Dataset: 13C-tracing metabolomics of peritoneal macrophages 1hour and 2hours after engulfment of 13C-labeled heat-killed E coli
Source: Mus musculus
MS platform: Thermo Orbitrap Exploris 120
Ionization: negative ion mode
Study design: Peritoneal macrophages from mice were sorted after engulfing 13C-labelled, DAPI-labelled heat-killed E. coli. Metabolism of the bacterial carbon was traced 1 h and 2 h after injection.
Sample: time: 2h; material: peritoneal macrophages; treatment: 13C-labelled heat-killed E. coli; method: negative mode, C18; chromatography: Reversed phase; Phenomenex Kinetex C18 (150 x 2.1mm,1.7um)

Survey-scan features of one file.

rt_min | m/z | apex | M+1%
2.10 | 299.081 | 2.1e5 | -
2.10 | 431.177 | 1.5e5 | -
2.10 | 297.207 | 1.2e5 | -
2.10 | 587.238 | 9.0e4 | -
2.10 | 497.168 | 7.7e4 | -
2.10 | 241.181 | 5.1e5 | -
2.10 | 375.308 | 4.4e5 | -
2.10 | 958.517 | 3.3e5 | -
2.10 | 960.026 | 2.8e5 | -
2.10 | 803.564 | 2.8e5 | 35
2.10 | 757.916 | 2.0e5 | 45
2.10 | 447.172 | 1.9e5 | -
2.10 | 788.427 | 1.9e5 | -
2.10 | 945.509 | 1.7e5 | -
2.10 | 598.371 | 1.7e5 | -
2.10 | 723.517 | 1.5e5 | -
2.10 | 739.534 | 1.4e5 | -
2.10 | 495.300 | 1.2e5 | -
2.10 | 743.543 | 1.1e5 | -
2.10 | 153.869 | 1.1e5 | -
2.10 | 763.588 | 8.8e4 | -
2.11 | 765.913 | 4.2e5 | 50
2.11 | 357.247 | 3.3e5 | -
2.11 | 828.576 | 3.1e5 | 68
2.11 | 423.145 | 2.2e5 | -
2.11 | 358.122 | 2.0e5 | -
2.11 | 345.283 | 1.9e5 | -
2.11 | 112.999 | 1.4e5 | -
2.11 | 219.088 | 1.3e5 | -
2.11 | 852.575 | 1.2e5 | -
2.11 | 844.992 | 1.0e5 | -
2.11 | 412.170 | 5.0e5 | -
2.11 | 571.327 | 3.1e5 | -
2.11 | 565.396 | 2.9e5 | -
2.11 | 631.516 | 2.6e5 | -
2.11 | 523.295 | 1.6e5 | -
2.11 | 371.084 | 1.4e5 | -
2.11 | 845.675 | 1.2e5 | -
2.11 | 279.197 | 1.1e5 | -
2.11 | 967.016 | 1.1e5 | -
